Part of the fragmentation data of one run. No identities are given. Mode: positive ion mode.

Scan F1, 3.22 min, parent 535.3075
133.0868	100
177.1118	73
89.0585	33
221.1390	27
251.0814	15
283.1778	15
166.0932	14
144.0790	14
481.2652	14
199.0923	13
437.2404	13
375.1972	12
525.2877	12
196.0864	11
188.1003	11
277.0934	11
349.1794	9
391.1962	9
479.2509	9
435.2239	8
507.2784	8
287.1410	8
419.2143	8
523.2668	8
393.2115	7
134.0893	7
161.0643	7
243.1196	7

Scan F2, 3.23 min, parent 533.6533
133.0859	100
177.1116	84
89.0605	55
102.0694	24
221.1401	23
481.2615	16
251.0816	16
283.1774	15
525.2812	14
437.2407	13
87.0464	13
287.1464	13
277.0969	13
331.1718	12
375.1994	12
134.0898	12
393.2073	11
180.1031	11
391.1888	10
419.2256	9
131.0696	9
174.0721	9
199.0941	9
137.0614	8
507.2790	8
178.1097	8
305.1530	8
233.0681	8

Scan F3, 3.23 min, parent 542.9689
133.0857	100
177.1133	51
221.1408	20
298.1688	16
89.0580	16
283.1741	16
437.2383	15
144.0770	15
542.9686	15
146.0936	14
421.2357	12
540.6264	12
393.2141	12
199.0907	11
391.1955	11
305.1592	11
297.1616	11
525.2832	10
251.0816	10
422.2305	10
481.2722	9
168.1111	9
207.0583	9
419.2247	9
438.2477	8
331.1818	8
131.0705	8
523.2707	8

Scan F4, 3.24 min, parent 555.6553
133.0864	100
177.1122	84
166.0896	50
144.0778	48
89.0615	37
188.1024	34
221.1373	30
210.1168	21
251.0791	17
283.1761	17
196.0856	15
174.0752	15
160.0450	15
262.1246	14
463.2495	13

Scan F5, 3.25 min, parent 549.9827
133.0853	100
177.1123	88
221.1382	38
144.0781	31
89.0605	28
166.0905	16
277.0972	12
437.2352	12
391.1940	12
525.2955	12
178.1167	11
174.0736	11
188.1048	11
210.1168	11
251.0799	9
199.0948	9
152.0598	9
479.2502	9
134.0900	9
349.1843	9
347.1744	9
283.1750	8
375.2045	8
196.0838	8
298.1629	8
481.2591	8
331.1702	8
240.1105	8

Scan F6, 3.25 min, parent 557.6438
557.6408	100
555.3025	40
133.0858	35
177.1124	35
555.6334	20
166.0899	17
144.0777	16
221.1366	14
188.1023	13
555.9685	12
207.0563	10
89.0591	9
204.0732	8
283.1760	8
277.0967	7
243.1201	7
210.1155	7
160.0471	7
232.1307	6
182.0590	6
525.2845	6

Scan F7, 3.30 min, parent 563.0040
177.1127	100
133.0856	81
422.2448	45
89.0594	37
315.1704	36
221.1384	28
144.0775	20
423.2509	19
166.0920	15
481.2703	14
440.2603	13
287.1462	13
134.0866	12
196.0845	12
283.1789	11
188.1036	11
393.2075	11
547.3276	11
391.1926	10
525.2900	9
131.0727	9
199.0940	9
331.1748	8
441.2656	8
277.0954	8
255.1508	8
102.0672	8
210.1125	8

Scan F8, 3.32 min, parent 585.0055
177.1129	100
133.0860	99
144.0772	54
166.0896	40
188.1039	36
221.1404	30
558.0149	28
210.1196	16
251.0781	14
283.1719	14
551.3070	14
331.1745	13
102.0683	13
175.0946	13
435.2233	13
89.0588	13
265.1660	12
232.1324	11

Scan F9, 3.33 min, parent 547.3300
298.1670	100
422.2422	59
272.1510	36
547.3284	32
297.1606	32
299.1703	21
423.2474	19
271.1441	10
273.1562	7
225.1361	5
424.2538	4
255.1527	3
180.1022	3
239.1495	3
420.2286	3
283.1428	3
300.1752	3
545.3144	3
126.0853	2
406.2111	2
285.1584	2
299.1300	2
397.2340	1
298.1051	1
133.0869	1
226.1419	1
350.2195	1
379.2010	1

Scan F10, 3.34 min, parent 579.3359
133.0858	100
177.1120	86
89.0605	27
221.1407	23
144.0771	14
481.2624	12
87.0462	11
525.2889	10
239.1531	9
117.0898	8
178.1152	8
437.2371	8
175.0983	8
287.1488	7
124.0799	7
331.1759	7
188.1059	7
569.3015	7
393.2149	6
222.1400	6
102.0671	6
349.1817	6
210.1137	6
195.1227	6
166.0828	5
265.1672	5
419.2237	5
305.1548	5

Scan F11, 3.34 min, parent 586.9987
133.0853	100
177.1116	73
558.0203	31
221.1384	31
89.0615	19
569.3150	15
168.1072	14
175.0957	13
481.2649	13
102.0691	13
144.0767	12
437.2359	12
134.0914	11
525.2960	9
287.1474	9
124.0798	9
283.1760	9
586.9922	9
199.1238	9
265.1674	8
571.3033	7
305.1567	7
507.2769	7
567.3034	7
166.0912	6
435.2304	6
347.1689	6
233.0699	6

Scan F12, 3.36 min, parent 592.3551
133.0856	100
177.1119	73
89.0608	36
221.1407	30
300.1789	29
283.1751	24
144.0773	22
345.1839	19
470.2641	19
299.1768	13
393.2106	13
178.1184	12
331.1664	11
199.0951	10
481.2569	10
349.1818	10
525.2833	9
303.0901	9
301.1888	8
345.1511	8
309.1904	8
174.0725	8
569.3214	8
219.1225	8
166.0876	8
102.0671	8
131.0697	8
239.1518	8

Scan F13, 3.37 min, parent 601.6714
133.0854	100
177.1130	85
569.3110	24
221.1398	22
144.0766	22
437.2340	19
102.0691	18
481.2639	17
210.1176	17
188.1032	17
89.0582	16
124.0785	15
175.0966	15
525.2896	14
283.1749	14
435.2226	12
243.1202	12
419.2217	12
349.1934	11
134.0880	11
199.0949	10
375.2033	10
331.1795	10
570.3113	9
393.2100	9
277.0987	8
178.1135	8
285.1797	8

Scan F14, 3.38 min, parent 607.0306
177.1115	100
133.0854	89
221.1380	45
283.1729	23
89.0629	19
144.0765	18
166.0911	15
265.1634	14
188.1045	13
569.3154	13
199.0946	12
393.2072	12
309.1911	11
481.2561	10
419.2339	10
210.1158	10
375.2011	9
196.0871	9
437.2433	9
180.1044	7
240.1111	7
357.1841	7
287.1227	7
243.1153	7
175.0930	7
525.2909	7
359.1985	7
523.2762	7

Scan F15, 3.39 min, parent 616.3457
616.3430	100
177.1120	62
133.0872	45
144.0769	43
166.0913	35
188.1006	30
614.3439	27
283.1778	21
221.1375	21
89.0633	19
210.1171	19
614.6722	17
614.0108	16
138.0335	14
494.2919	13
613.3469	12
254.1464	12
569.3139	12
331.1699	11
168.1096	11
243.1238	9
507.2815	9
287.1565	9

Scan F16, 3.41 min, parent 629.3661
177.1126	100
133.0859	82
166.0928	54
210.1163	36
144.0793	35
188.1014	35
232.1298	28
221.1370	28
283.1786	20
265.1645	16
89.0605	14
595.3320	13
251.0766	12
175.0944	12
479.2531	12
437.2354	12
525.2904	11
277.0927	10
393.2061	10
160.0508	10
613.3475	10

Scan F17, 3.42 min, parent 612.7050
133.0866	100
177.1140	88
89.0610	71
180.1017	36
159.1076	17
175.0958	16
243.1212	15
305.1674	15
437.2407	15
144.0774	14
221.1377	14
419.2185	13
113.0597	12
349.1841	11
196.0884	11
375.2022	10
168.1063	10
469.1747	10
210.1168	10
568.2908	9
102.0689	9
393.2163	9
139.0413	9
435.2320	9
438.2373	9
287.1451	8
181.0477	8
283.1703	8

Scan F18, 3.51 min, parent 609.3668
484.2804	100
359.1964	75
609.3640	44
485.2830	37
180.0997	32
360.2005	22
166.0881	14
482.1421	10
483.1515	7
607.3009	7
330.1061	6
358.1831	6
194.1178	5
126.0915	4
373.0999	4
606.2955	4
152.0685	4
190.0962	4
421.2230	4
416.0609	4
493.2727	4
485.2177	3
172.0974	3
335.1001	3
593.3156	3
410.1291	3
470.2597	3
243.1025	3

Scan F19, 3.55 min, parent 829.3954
250.1554	100
338.1868	19
146.0602	16
829.3860	15
137.0570	11
356.1878	11
251.1558	10
474.2012	7
109.0267	7
723.3289	7
269.1244	7
355.1266	6
222.1502	6
168.0982	6
199.1064	6
301.0839	6
339.1903	6
438.1387	6
583.1528	6
215.1405	6
204.0925	5
826.2639	5
98.0961	5
302.1396	5
777.2799	5
110.0715	5
427.3152	5
180.0980	5

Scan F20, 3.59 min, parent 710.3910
710.3900	100
585.3055	42
460.2218	17
293.1255	13
708.4015	11
708.3640	11
583.3585	8
586.3143	8
166.0895	7
587.3240	7
584.3067	6
193.0489	6
128.0726	6
459.2197	6
452.2520	5
121.0214	5
151.0759	5
365.1433	5
172.0729	5
543.2180	5
418.2059	5
271.0588	5
181.1292	5
646.2556	4
123.0466	4
133.0631	4
524.3012	4
543.2855	4

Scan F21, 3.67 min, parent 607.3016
571.3234	100
446.2420	41
447.2480	38
448.2559	35
572.3276	35
322.1648	32
321.1570	30
323.1710	26
527.3397	11
148.0752	7
402.2549	7
573.3281	7
180.1030	7
587.2892	6
449.2610	5
202.0837	5
571.2510	5
462.2044	5
315.1682	5
327.1668	5
403.2548	4
300.1813	4
315.0471	4
481.1320	4
126.0936	4
549.3365	3
480.1256	3
303.1526	3

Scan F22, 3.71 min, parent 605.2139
480.1290	100
571.3254	29
481.1316	26
315.0525	20
166.0878	15
180.1002	11
167.0917	10
447.2531	10
448.2534	10
322.1616	9
482.1385	8
480.2148	7
321.1576	7
334.0956	6
299.1342	6
481.2207	5
255.1491	5
202.0871	5
323.1665	5
587.2951	5
110.0718	5
446.2326	4
449.2556	4
321.0835	4
144.0930	4
572.3458	4
288.0916	4
148.0733	4

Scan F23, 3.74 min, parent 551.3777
426.2748	100
300.1829	85
301.1897	72
299.1753	38
427.2783	30
302.1934	14
549.3436	14
425.2675	13
424.2583	9
428.2795	4
126.0912	3
122.0961	2
166.0861	2
227.1536	2
303.1771	2
180.0991	2
285.1596	2
228.1054	2
271.1469	1
241.1733	1

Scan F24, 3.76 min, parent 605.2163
480.1299	100
315.0525	38
481.1341	19
180.1024	16
166.0893	16
316.0523	10
464.2182	10
589.2943	9
299.0464	7
299.1383	7
448.2610	6
177.0095	6
168.1044	5
573.3441	5
465.2280	5
301.1603	5
107.0531	5
287.1471	5
480.2136	5
77.0411	4
331.0992	4
289.1652	4
305.1432	4
349.1180	4
285.1191	4
466.2270	4
464.1770	4
133.0645	4

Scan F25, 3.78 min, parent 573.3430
448.2557	100
323.1731	68
573.3410	55
490.1861	31
474.1892	26
148.0715	23
361.1110	22
449.2581	21
354.1299	19
324.1769	17
225.0541	15
333.1145	13
208.0994	10
251.0713	10
352.1519	9
404.2530	9
389.1078	9
326.1403	9
302.1380	9
466.2318	8
491.1884	8
281.1689	7
163.0378	7
189.0557	7
490.1151	7
166.0897	6
405.2682	6
322.1641	6

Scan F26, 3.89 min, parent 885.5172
885.5076	100
760.4240	18
468.2460	17
761.4177	12
343.1605	12
180.1018	9
762.4290	7
593.3245	7
591.3187	6
137.0574	6
465.2292	5
480.1283	5
177.0549	5
347.1537	5
467.2045	5
293.1781	5
752.8283	5
883.4317	5
117.0937	5
469.2573	5
883.4907	5
343.1078	5
402.1573	5
433.0872	5
547.1387	5
331.0162	5
492.1927	5
590.8228	5

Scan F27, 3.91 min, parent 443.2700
343.1666	100
168.1038	64
331.1667	31
195.1144	27
281.1994	26
283.1444	26
126.0903	24
212.0955	24
177.0552	24
332.2208	23
146.0325	23
344.1673	23
96.0802	23
440.2805	23
145.0270	21
152.0664	21
303.1817	20
180.1026	20
320.1302	20
380.2072	20
393.2151	19
127.0855	19
255.2076	18
290.1177	18
94.0764	18
181.0915	18
185.0751	18
315.1793	18

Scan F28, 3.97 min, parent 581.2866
271.0974	100
422.2432	71
151.0394	69
289.1089	47
329.1878	40
168.1009	32
255.1478	26
272.1008	26
180.1019	25
133.0652	22
455.2781	20
547.3237	18
423.2498	16
330.1908	14
139.0396	12
579.2652	11
290.1107	9
293.1838	9
424.2569	8
152.0411	8
579.3369	7
315.1696	6
140.1091	6
549.3302	6
316.1738	6
548.3381	5
123.0438	5
454.2725	5

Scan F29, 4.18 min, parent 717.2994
717.2952	100
580.2751	12
593.2997	8
180.1024	8
225.1329	7
389.2123	6
638.3001	5
581.2782	5
455.1502	5
563.2652	5
321.1742	4
566.2209	4
166.0892	4
193.1044	4
173.0840	4
418.1393	4
474.1708	4
389.1358	4
493.2539	4
370.1859	4
159.0892	4
160.0733	4
206.0466	4
144.0802	4
251.1811	4
253.1366	4
278.0829	4
390.2070	4

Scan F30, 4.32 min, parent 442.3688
442.3692	100
287.1809	11
315.1679	11
135.1150	6
335.1972	4
166.0869	4
240.1581	4
256.2124	4
229.1628	4
95.0828	4
266.0785	4
137.0564	4
335.1305	3
425.2744	3
120.9886	3
286.1665	3
398.2114	3
211.9539	3
189.1241	3
234.1896	3
423.1754	3
301.1072	3
221.9884	3
145.1031	3
285.1660	3
242.0941	3
286.1324	3
303.9755	3

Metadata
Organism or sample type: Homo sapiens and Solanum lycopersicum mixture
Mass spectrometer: maXis
Preparation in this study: Extraction in 70/30 MeOH/water, Oasis HLB SPE, resuspension with amitriptyline internal standard. UHPLC on Kinetex C18 or C18 polar columns, Maxis II qTOF, positive mode, triplicate injections.
Sample: extract: 70/30 methanol/water, SPE Oasis HLB; serum percent: 0; material: mixture of human serum (NIST SRM 1950), human fecal extracts and tomato seedling extract
Data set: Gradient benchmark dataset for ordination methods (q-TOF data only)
